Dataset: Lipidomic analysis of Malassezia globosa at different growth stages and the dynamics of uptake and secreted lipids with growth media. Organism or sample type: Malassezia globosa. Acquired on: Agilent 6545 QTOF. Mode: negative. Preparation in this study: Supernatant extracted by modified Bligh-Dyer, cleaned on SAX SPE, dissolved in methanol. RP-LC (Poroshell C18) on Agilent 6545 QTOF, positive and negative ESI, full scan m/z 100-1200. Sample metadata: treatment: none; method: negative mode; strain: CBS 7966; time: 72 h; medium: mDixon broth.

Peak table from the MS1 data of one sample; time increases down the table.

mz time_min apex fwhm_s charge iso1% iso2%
219.028 12.55 1.5e3 2 - - -
189.022 12.55 1.1e3 8 - - -
247.025 12.56 1.6e3 14 - - -
221.024 12.56 1.3e3 5 - - -
262.039 12.56 1.1e3 9 - - -
206.014 12.57 1.5e3 6 - - -
161.004 12.57 1.5e3 7 - - -
532.321 12.57 9.7e2 10 - - -
219.011 12.57 9.1e2 8 - - -
107.025 12.58 9.3e2 4 - - -
146.012 12.59 1.9e3 5 - - -
284.268 12.59 1.5e3 3 - - -
175.874 12.59 8.9e2 11 - - -
675.522 12.60 1.8e3 5 1 59 -
246.027 12.64 1.7e3 10 - - -
142.925 12.64 8.9e2 2 - - -
163.003 12.65 9.8e2 3 - - -
245.029 12.65 1.1e3 4 - - -
443.351 12.65 1.0e3 7 - - -
185.010 12.65 9.2e2 4 - - -
805.987 12.66 8.7e2 7 - - -
261.042 12.67 8.9e2 10 - - -
116.929 12.67 9.6e2 6 - - -
219.011 12.67 9.2e2 6 - - -
109.041 12.68 9.8e2 6 - - -
218.031 12.75 1.5e3 2 - - -
701.538 12.75 1.4e3 3 1 70 -
159.022 12.75 1.0e3 15 - - -
217.035 12.76 1.1e3 6 - - -
131.025 12.76 9.0e2 5 - - -
155.018 12.76 9.4e2 3 - - -
558.332 12.77 1.1e3 11 - - -
202.998 12.77 8.9e2 6 - - -
173.011 12.78 1.3e3 3 - - -
293.179 12.78 1.5e3 3 - - -
176.020 12.78 1.2e3 4 - - -
206.013 12.79 1.1e3 3 - - -
231.015 12.79 1.0e3 3 - - -
219.029 12.80 1.5e3 17 - - -
177.016 12.80 1.2e3 11 - - -
206.016 12.80 9.6e2 3 - - -
146.012 12.81 2.0e3 7 - - -
255.234 12.81 1.4e3 3 - - -
489.322 12.82 1.3e3 3 - - -
116.025 12.82 9.3e2 2 - - -
821.498 12.82 9.0e2 4 - - -
107.025 12.82 1.0e3 11 - - -
473.312 12.84 1.2e3 3 - - -
149.004 12.85 1.9e3 3 - - -
193.012 12.86 1.2e3 3 - - -
128.001 12.89 1.7e3 2 - - -
191.016 12.89 1.5e3 8 - - -
104.000 12.89 1.1e3 2 - - -
129.002 12.90 1.1e3 3 - - -
148.008 12.91 1.5e3 3 - - -
275.018 12.91 1.0e3 3 - - -
247.061 12.92 1.5e3 3 - - -
230.014 12.93 1.2e3 5 - - -
221.009 12.93 8.8e2 16 - - -
161.005 12.93 1.3e3 4 - - -
219.050 12.93 1.1e3 7 - - -
255.234 12.94 1.3e3 13 - - -
231.012 12.95 1.1e3 10 - - -
221.009 12.99 1.4e3 1 - - -
219.011 13.02 9.1e2 12 - - -
174.024 13.03 1.4e3 7 - - -
219.049 13.04 1.5e3 2 - - -
221.024 13.07 1.1e3 15 - - -
174.829 13.07 9.9e2 3 - - -
116.929 13.08 9.9e2 3 - - -
189.022 13.09 1.1e3 11 - - -
186.956 13.09 1.0e3 6 - - -
429.304 13.09 8.7e2 8 - - -
218.013 13.11 9.7e2 5 - - -
176.020 13.12 1.1e3 12 - - -
156.014 13.13 1.4e3 12 - - -
160.009 13.13 1.0e3 16 - - -
145.050 13.14 9.1e2 10 - - -
206.014 13.14 1.2e3 11 - - -
1026.166 13.17 9.6e2 6 1 85 -
128.001 13.17 1.5e3 2 - - -
173.010 13.17 1.1e3 6 - - -
207.010 13.18 1.5e3 1 - - -
451.294 13.20 1.1e3 12 - - -
532.318 13.21 8.8e2 2 1 51 -
123.902 13.22 1.7e3 6 - - -
417.323 13.23 1.5e3 13 - - -
935.240 13.24 1.4e3 4 1 66 61
1032.244 13.24 1.2e3 4 - - -
1009.228 13.24 1.5e3 4 - - -
979.231 13.24 1.2e3 4 1 70 69
217.035 13.24 8.8e2 2 - - -
1035.240 13.25 1.9e3 4 1 58 40
112.007 13.25 1.6e3 2 - - -
1049.236 13.25 1.2e3 4 1 76 -
192.015 13.26 1.2e3 4 - - -
473.402 13.26 2.0e3 6 1 39 -
230.013 13.26 1.0e3 2 - - -
156.014 13.27 1.5e3 5 - - -
337.207 13.27 1.2e3 2 - - -
460.316 13.27 1.3e3 4 - - -
175.874 13.27 1.2e3 6 - - -
129.002 13.27 8.9e2 4 - - -
459.316 13.28 9.7e2 22 - - -
970.168 13.28 8.9e2 6 - - -
160.009 13.28 1.1e3 24 - - -
202.998 13.29 8.7e2 4 - - -
960.241 13.31 1.5e3 6 1 65 -
231.015 13.31 1.1e3 6 - - -
335.012 13.32 1.1e3 3 - - -
959.239 13.32 1.7e3 5 - - -
263.036 13.32 1.1e3 7 - - -
730.621 13.34 1.1e3 5 - - -
1122.256 13.35 1.3e3 4 1 66 -
529.321 13.35 1.2e3 2 - - -
1138.252 13.35 9.0e2 5 1 89 -
1121.257 13.37 1.5e3 4 - - -
314.078 13.37 9.7e2 3 - - -
1137.249 13.37 8.9e2 5 - - -
1092.247 13.37 1.3e3 4 - - -
1052.252 13.37 1.0e3 4 1 86 -
1124.256 13.37 9.6e2 4 1 73 47
142.925 13.37 9.5e2 12 - - -
1136.253 13.38 9.2e2 3 - - -
239.060 13.39 1.9e3 6 - - -
223.029 13.39 1.6e3 4 - - -
805.107 13.39 8.9e2 2 1 48 -
185.010 13.39 9.7e2 4 - - -
804.107 13.40 9.6e2 9 - - -
803.108 13.40 1.0e3 8 - - -
206.015 13.42 1.3e3 7 - - -
246.065 13.42 9.3e2 13 - - -
109.040 13.43 8.7e2 2 - - -
429.302 13.43 9.4e2 3 - - -
471.382 13.43 9.3e2 5 - - -
335.013 13.44 1.1e3 7 - - -
128.999 13.47 1.3e3 14 - - -
230.014 13.47 1.3e3 2 - - -
160.012 13.47 1.1e3 3 - - -
182.988 13.48 1.7e3 12 - - -
220.027 13.48 1.3e3 2 - - -
136.862 13.52 1.2e3 3 - - -
116.928 13.53 1.1e3 3 - - -
217.036 13.54 9.8e2 9 - - -
245.028 13.54 9.7e2 5 - - -
112.007 13.56 1.3e3 6 - - -
177.017 13.56 1.1e3 11 - - -
200.059 13.56 9.2e2 2 - - -
149.004 13.57 1.8e3 6 - - -
175.873 13.57 1.3e3 2 - - -
207.010 13.57 1.3e3 11 - - -
218.015 13.57 9.8e2 10 - - -
109.041 13.58 9.0e2 6 - - -
235.023 13.60 1.2e3 9 - - -
173.010 13.60 9.0e2 23 - - -
173.028 13.61 1.0e3 4 - - -
339.327 13.63 9.8e2 7 - - -
116.026 13.64 1.1e3 14 - - -
217.013 13.64 9.8e2 2 - - -
102.005 13.64 9.3e2 2 - - -
146.012 13.67 1.9e3 3 - - -
231.013 13.67 1.0e3 16 - - -
233.029 13.67 9.5e2 8 - - -
136.862 13.67 9.4e2 3 - - -
429.304 13.68 9.6e2 2 - - -
1036.991 13.68 1.1e3 2 - - -
193.011 13.68 9.4e2 14 - - -
230.015 13.70 1.1e3 7 - - -
745.140 13.72 1.3e3 5 - - -
471.383 13.73 9.9e2 2 - - -
744.143 13.74 1.6e3 5 - - -
263.036 13.74 9.0e2 8 - - -
262.039 13.74 8.8e2 2 - - -
145.049 13.75 9.6e2 3 - - -
245.029 13.75 8.8e2 11 - - -
149.005 13.76 1.3e3 3 - - -
915.214 13.77 1.8e3 5 1 82 -
190.019 13.77 1.7e3 4 - - -
443.350 13.77 9.4e2 27 - - -
501.307 13.78 1.0e3 10 - - -
234.026 13.79 1.6e3 15 - - -
917.214 13.79 1.1e3 5 - - -
943.227 13.79 9.4e2 4 1 59 49
335.012 13.80 1.0e3 8 - - -
218.051 13.81 9.2e2 3 - - -
175.874 13.82 1.1e3 14 - - -
172.830 13.83 1.5e3 3 - - -
174.827 13.84 9.3e2 4 - - -
173.011 13.84 1.3e3 2 - - -
558.331 13.85 1.2e3 4 - - -
219.049 13.85 1.1e3 9 - - -
1095.859 13.86 1.6e3 5 1 63 28
189.023 13.88 1.1e3 14 - - -
109.040 13.88 9.1e2 6 - - -
139.007 13.88 1.6e3 4 - - -
116.026 13.88 1.0e3 3 - - -
163.004 13.88 8.9e2 5 - - -
1007.900 13.90 1.3e3 4 1 90 53
245.029 13.90 8.9e2 12 - - -
221.024 13.90 9.1e2 5 - - -
